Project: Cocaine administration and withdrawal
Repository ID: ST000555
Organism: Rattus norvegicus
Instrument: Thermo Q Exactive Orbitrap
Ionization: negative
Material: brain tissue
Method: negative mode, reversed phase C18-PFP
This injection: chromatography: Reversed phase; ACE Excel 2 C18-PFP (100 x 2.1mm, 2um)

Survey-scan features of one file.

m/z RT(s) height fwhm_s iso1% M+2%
454.9 313 8.0e3 3 - -
868.9 313 7.6e3 2 - -
914.9 313 6.5e3 3 - -
306.3 313 2.9e4 2 - -
307.3 313 2.7e4 1 30 -
896.2 313 2.2e4 3 67 -
371.2 313 1.9e4 2 - -
403.3 313 1.9e4 2 39 -
799.5 313 1.5e4 6 - -
358.2 313 1.2e4 3 - -
433.3 313 8.7e3 4 - -
169.1 313 8.2e3 8 - -
389.2 313 7.9e3 7 - -
729.7 313 7.1e3 5 - -
158.2 313 6.5e3 2 - -
687.5 313 6.5e3 5 - -
420.4 313 6.1e3 3 - -
155.1 313 5.8e3 8 - -
450.5 314 2.1e4 2 - -
347.3 314 1.8e4 2 - -
583.1 314 7.7e3 2 - -
566.2 314 6.9e3 5 - -
986.7 314 6.3e3 4 - -
516.0 314 6.0e3 6 - -
604.3 314 5.9e3 6 - -
884.4 314 2.8e4 3 30 -
474.4 314 2.7e4 4 - -
900.4 314 2.6e4 2 - -
663.4 314 2.3e4 3 - -
372.4 314 2.3e4 2 - -
473.4 314 2.3e4 1 - -
809.9 314 2.3e4 2 - -
321.3 314 2.1e4 4 - -
497.2 314 2.1e4 3 - -
826.8 314 2.0e4 2 - -
221.1 314 1.9e4 2 - -
382.1 314 1.9e4 3 - -
858.7 314 1.8e4 1 - -
992.8 314 1.6e4 4 48 -
898.3 314 1.6e4 5 - -
967.4 314 1.5e4 2 - -
745.4 314 1.5e4 1 - -
899.4 314 1.5e4 4 - -
943.7 314 1.4e4 3 - -
957.2 314 1.3e4 4 - -
530.7 314 1.3e4 2 - -
335.4 314 1.2e4 2 - -
219.2 314 1.2e4 5 - -
563.4 314 1.1e4 3 - -
970.4 314 1.1e4 3 - -
826.1 314 1.1e4 3 - -
547.3 314 1.0e4 2 - -
628.9 314 1.0e4 4 - -
161.1 314 1.0e4 1 - -
581.4 314 9.0e3 6 - -
594.7 314 8.8e3 2 - -
853.2 314 8.5e3 4 - -
671.3 314 8.0e3 4 - -
605.2 314 7.6e3 3 - -
464.8 314 7.5e3 3 - -
164.1 314 7.4e3 2 - -
452.2 314 7.4e3 3 - -
807.1 314 7.2e3 3 - -
739.4 314 6.0e3 6 - -
814.6 314 5.8e3 4 - -
838.9 314 5.7e3 7 - -
439.2 315 3.9e4 2 - -
863.5 315 2.6e4 3 - -
728.9 315 2.4e4 3 - -
435.3 315 2.1e4 2 39 -
849.4 315 1.7e4 4 - -
364.5 315 1.6e4 2 - -
656.3 315 1.5e4 4 - -
95.0 315 1.5e4 2 - -
912.2 315 1.4e4 3 - -
343.3 315 1.3e4 3 - -
391.2 315 1.2e4 4 - -
971.2 315 1.2e4 5 - -
205.2 315 1.2e4 3 - -
121.0 315 1.2e4 3 - -
402.3 315 1.2e4 4 - -
368.5 315 1.2e4 2 - -
630.5 315 1.0e4 3 - -
779.6 315 9.6e3 3 67 -
812.6 315 8.7e3 3 - -
945.2 315 8.4e3 3 - -
523.4 315 8.2e3 4 - -
741.6 315 7.9e3 4 - -
828.2 315 7.4e3 6 - -
680.7 315 7.4e3 4 - -
723.4 315 7.3e3 5 - -
635.1 315 6.9e3 4 - -
795.5 315 6.9e3 5 - -
165.1 315 6.7e3 8 - -
526.5 315 6.4e3 5 - -
587.4 315 6.1e3 6 - -
775.5 315 5.7e3 4 - -
498.5 315 3.7e4 4 36 -
462.3 315 3.4e4 2 - -
823.3 315 1.7e4 2 - -
256.3 315 1.4e4 4 - -
957.6 315 1.3e4 8 - -
488.3 315 1.3e4 3 - -
87.0 315 1.2e4 4 - -
990.5 315 1.0e4 7 - -
883.8 315 9.6e3 6 - -
914.3 315 9.6e3 2 - -
557.3 315 8.8e3 3 - -
836.5 315 8.1e3 5 - -
390.2 315 7.7e3 2 - -
271.5 315 2.0e4 1 - -
472.5 315 1.8e4 3 - -
157.1 315 1.3e4 2 - -
612.7 315 9.8e3 4 - -
667.3 315 9.4e3 5 - -
632.0 315 9.2e3 5 - -
598.6 315 8.6e3 3 - -
856.6 315 8.4e3 3 - -
789.3 315 8.0e3 3 - -
437.4 315 7.8e3 5 - -
348.2 315 7.1e3 6 - -
719.5 315 7.1e3 3 - -
776.3 315 6.9e3 2 - -
913.6 315 6.9e3 5 - -
778.4 315 6.6e3 4 - -
567.3 316 1.8e4 3 - -
565.0 316 1.5e4 2 - -
429.3 316 1.3e4 3 - -
954.7 316 1.1e4 3 - -
864.3 316 7.7e3 2 - -
890.1 316 3.3e4 4 - -
320.6 316 2.7e4 3 - -
359.3 316 2.5e4 2 - -
980.1 316 2.0e4 2 - -
234.2 316 1.5e4 2 - -
230.2 316 1.3e4 2 - -
793.2 316 1.2e4 1 - -
831.7 316 1.1e4 5 67 -
925.1 316 1.1e4 4 - -
930.9 316 1.1e4 6 - -
730.6 316 9.1e3 4 - -
701.9 316 7.7e3 3 - -
500.2 316 7.7e3 8 - -
908.7 316 7.6e3 10 - -
816.1 316 7.6e3 10 - -
411.5 316 5.8e3 3 - -
894.9 317 3.0e4 9 79 -
309.3 317 2.4e4 2 - -
728.6 317 1.8e4 4 - -
847.3 317 1.6e4 3 - -
979.3 317 1.5e4 4 - -
720.5 317 1.5e4 5 - -
950.7 317 1.4e4 3 - -
821.9 317 1.3e4 2 - -
810.3 317 1.2e4 4 - -
870.7 317 1.2e4 6 - -
749.7 317 1.1e4 2 47 -
815.5 317 1.1e4 3 - -
702.6 317 1.1e4 2 - -
906.5 317 1.0e4 4 - -
952.4 317 9.2e3 4 - -
830.7 317 8.0e3 2 - -
803.2 317 7.4e3 6 - -
666.3 317 5.7e3 4 - -
287.3 317 3.8e4 3 - -
269.2 317 2.5e4 2 - -
383.3 317 2.2e4 3 - -
257.3 317 2.1e4 2 - -
372.7 317 1.9e4 2 - -
956.6 317 1.8e4 3 - -
264.3 317 1.7e4 3 - -
324.4 317 1.7e4 2 - -
903.2 317 1.6e4 5 - -
369.3 317 1.1e4 2 - -
642.9 317 9.6e3 2 - -
173.0 317 8.3e3 4 - -
960.3 317 8.1e3 4 - -
650.8 317 6.0e3 2 - -
542.3 317 3.3e4 2 - -
639.3 317 2.8e4 2 - -
478.5 317 2.1e4 3 - -
860.5 317 1.1e4 6 - -
449.2 317 1.0e4 2 - -
490.6 317 8.8e3 3 - -
972.7 317 8.5e3 3 - -
681.3 317 8.5e3 5 - -
407.2 317 6.4e3 4 - -
541.4 317 6.1e3 3 - -
421.3 318 3.5e4 2 - -
722.7 318 1.9e4 2 - -
929.9 318 1.6e4 3 - -
744.3 318 1.4e4 3 - -
334.5 318 1.4e4 2 - -
849.0 318 1.2e4 2 - -
641.1 318 1.0e4 2 - -
341.2 318 9.6e3 4 - -
693.4 318 8.9e3 2 - -
470.3 318 3.5e4 1 - -
615.3 318 3.1e4 1 - -
895.2 318 2.5e4 5 87 -
669.3 318 1.2e4 2 - -
450.3 318 1.2e4 3 - -
284.3 318 1.2e4 4 - -
930.5 318 1.0e4 4 - -
678.6 318 9.9e3 3 - -
540.4 318 7.5e3 2 - -
882.0 318 7.2e3 2 - -
479.5 318 2.5e4 3 - -
862.5 318 2.4e4 3 - -
355.3 318 2.0e4 4 - -
960.0 318 1.3e4 3 - -
657.3 318 8.8e3 3 - -
727.9 319 2.5e4 1 - -
625.5 319 2.4e4 7 - -
910.2 319 2.2e4 1 38 -
318.5 319 2.1e4 3 - -
847.8 319 1.8e4 2 - -
468.4 319 1.7e4 3 - -
319.3 319 1.4e4 2 - -
786.4 319 1.3e4 3 - -
739.6 319 1.2e4 2 - -
865.1 319 1.1e4 3 - -
151.1 319 1.0e4 3 - -
475.4 319 9.9e3 3 - -
664.5 319 8.3e3 3 - -
597.6 319 8.0e3 4 - -
636.3 319 3.9e4 3 - -
747.1 319 2.6e4 1 - -
600.4 319 2.2e4 3 - -
917.1 319 1.7e4 4 - -
559.3 319 1.6e4 1 - -
614.5 319 1.6e4 2 - -
389.0 319 1.3e4 3 - -
663.8 319 1.2e4 2 - -
653.4 320 2.5e4 5 - -
295.5 320 2.4e4 3 - -
817.1 320 2.0e4 3 - -
919.3 320 2.0e4 3 - -
838.5 320 2.0e4 3 - -
409.3 320 1.8e4 5 - -
397.3 320 1.4e4 3 - -
935.5 320 1.2e4 3 - -
85.0 320 1.0e4 3 - -
374.2 320 1.0e4 9 - -
187.2 320 6.8e3 4 - -
958.7 320 3.4e4 4 - -
950.2 320 3.1e4 2 - -
522.8 320 3.0e4 4 - -
738.5 320 3.0e4 2 - -
289.2 320 2.9e4 3 - -
791.7 320 2.4e4 3 - -
832.3 320 2.4e4 4 61 -
329.0 320 2.1e4 2 - -
953.6 320 1.9e4 4 - -
120.9 320 1.7e4 4 - -
448.4 320 1.6e4 2 - -
425.3 320 1.6e4 4 - -
590.4 320 1.5e4 3 - -
694.7 320 1.1e4 2 - -
297.2 320 3.7e4 3 - -
854.5 320 2.8e4 4 - -
498.3 320 2.6e4 2 - -
904.7 320 2.5e4 3 - -
945.6 320 2.5e4 2 - -
659.4 320 2.4e4 5 - -
545.2 320 2.1e4 4 - -
459.4 320 1.1e4 3 - -
375.2 320 1.1e4 4 - -
542.7 321 3.9e4 2 - -
683.9 321 2.6e4 2 - -
171.2 321 2.5e4 2 - -
789.8 321 2.4e4 4 - -
718.4 321 2.2e4 7 - -
687.4 321 2.2e4 2 - -
651.3 321 2.1e4 7 - -
467.5 321 2.0e4 2 - -
642.2 321 1.7e4 3 - -
410.5 321 1.6e4 4 - -
901.4 321 1.6e4 4 - -
424.3 321 1.3e4 4 - -
770.8 321 1.2e4 2 - -
780.2 321 1.1e4 3 - -
335.2 321 1.1e4 4 - -
159.1 321 1.1e4 4 - -
287.0 321 3.6e4 2 - -
311.2 321 3.2e4 6 - -
637.3 321 3.1e4 3 - -
457.4 321 2.7e4 1 - -
115.0 321 2.5e4 6 - -
944.8 321 2.3e4 2 - -
338.3 321 2.3e4 3 - -
764.0 321 1.9e4 3 - -
419.1 321 1.6e4 4 - -
564.8 321 1.5e4 3 - -
672.7 321 1.4e4 3 - -
587.3 321 1.1e4 3 - -
205.3 321 1.0e4 4 - -
271.3 322 3.9e4 2 - -
859.6 322 3.5e4 4 - -
231.2 322 1.9e4 2 - -
429.4 322 1.6e4 3 - -
465.4 322 1.2e4 3 - -
890.4 322 3.8e4 7 - -
315.3 322 3.6e4 3 - -
726.4 322 3.2e4 2 - -
900.3 322 2.5e4 3 - -
538.5 322 1.5e4 7 - -
722.8 322 1.1e4 3 - -
190.3 322 8.7e3 4 - -
850.6 322 3.1e4 3 - -
773.6 322 3.0e4 2 - -
649.6 322 2.3e4 3 - -
433.4 322 1.8e4 3 - -
730.5 322 1.6e4 3 - -
734.4 322 1.6e4 2 - -
731.7 322 1.3e4 3 - -
625.0 323 2.9e4 2 - -
761.7 323 2.9e4 2 - -
863.7 323 2.6e4 2 - -
926.5 323 2.6e4 5 - -
655.6 323 2.3e4 5 - -
185.2 323 2.2e4 3 - -
663.1 323 2.1e4 6 - -
411.2 323 2.0e4 2 - -
940.3 323 1.8e4 2 - -
323.4 323 1.7e4 2 - -
788.5 323 1.6e4 2 - -
456.3 323 1.4e4 2 - -
910.4 323 1.4e4 3 - -
165.1 323 6.9e3 4 - -
740.7 323 3.9e4 2 - -
952.6 323 3.9e4 2 - -
518.4 323 3.9e4 3 - -
725.3 323 3.9e4 1 - -
388.4 323 3.4e4 2 - -
817.5 323 3.4e4 2 - -
820.6 323 3.1e4 3 - -
911.3 323 2.8e4 2 - -
879.5 323 2.7e4 2 - -
612.3 323 2.7e4 5 - -
669.4 323 2.5e4 5 - -
409.3 323 2.3e4 3 - -
451.4 323 1.9e4 3 - -
391.5 323 1.9e4 3 - -
930.2 323 1.7e4 3 - -
400.8 324 3.3e4 2 - -
726.7 324 3.2e4 10 - -
816.4 324 2.8e4 2 - -
184.2 324 2.5e4 2 - -
791.4 324 2.5e4 3 - -
744.3 324 2.3e4 3 - -
664.8 324 2.1e4 3 - -
385.2 324 2.0e4 3 - -
377.1 324 1.9e4 3 - -
950.3 324 1.5e4 3 - -
735.7 324 1.3e4 3 - -
551.6 324 1.2e4 3 - -
342.2 324 9.8e3 4 - -
141.0 324 9.4e3 3 - -
598.6 324 3.1e4 2 - -
173.1 324 2.3e4 1 - -
757.2 324 2.1e4 3 - -
473.4 324 2.0e4 7 - -
357.3 324 1.8e4 3 - -
573.7 324 1.5e4 3 - -
129.1 324 1.2e4 3 - -
933.5 324 9.5e3 3 - -
466.3 324 8.6e3 4 - -
334.4 324 1.4e4 3 - -
915.5 324 1.3e4 3 - -
966.9 324 1.2e4 1 - -
775.4 325 3.0e4 1 - -
681.5 325 2.8e4 1 - -
849.9 325 2.3e4 3 - -
810.7 325 2.2e4 4 - -
447.5 325 2.1e4 5 - -
365.0 325 1.6e4 1 - -
727.7 325 1.3e4 2 - -
169.3 325 1.2e4 1 - -
692.0 325 9.9e3 2 - -
711.0 325 9.1e3 3 - -
341.3 325 2.4e4 5 - -
457.3 325 1.1e4 2 - -
406.3 325 8.9e3 3 - -
535.6 325 3.0e4 2 - -
751.3 325 2.6e4 4 - -
960.0 325 2.5e4 2 - -
389.3 325 2.3e4 3 - -
774.6 325 1.8e4 3 - -
516.5 325 1.7e4 3 - -
675.5 325 1.1e4 3 - -
861.9 326 3.9e4 1 - -
955.1 326 3.6e4 4 66 -
388.9 326 3.5e4 3 - -
692.4 326 3.3e4 4 - -
826.6 326 3.0e4 3 - -
121.0 326 2.4e4 3 - -
101.0 326 2.2e4 2 - -
703.9 326 2.1e4 3 - -
373.2 326 1.9e4 2 - -
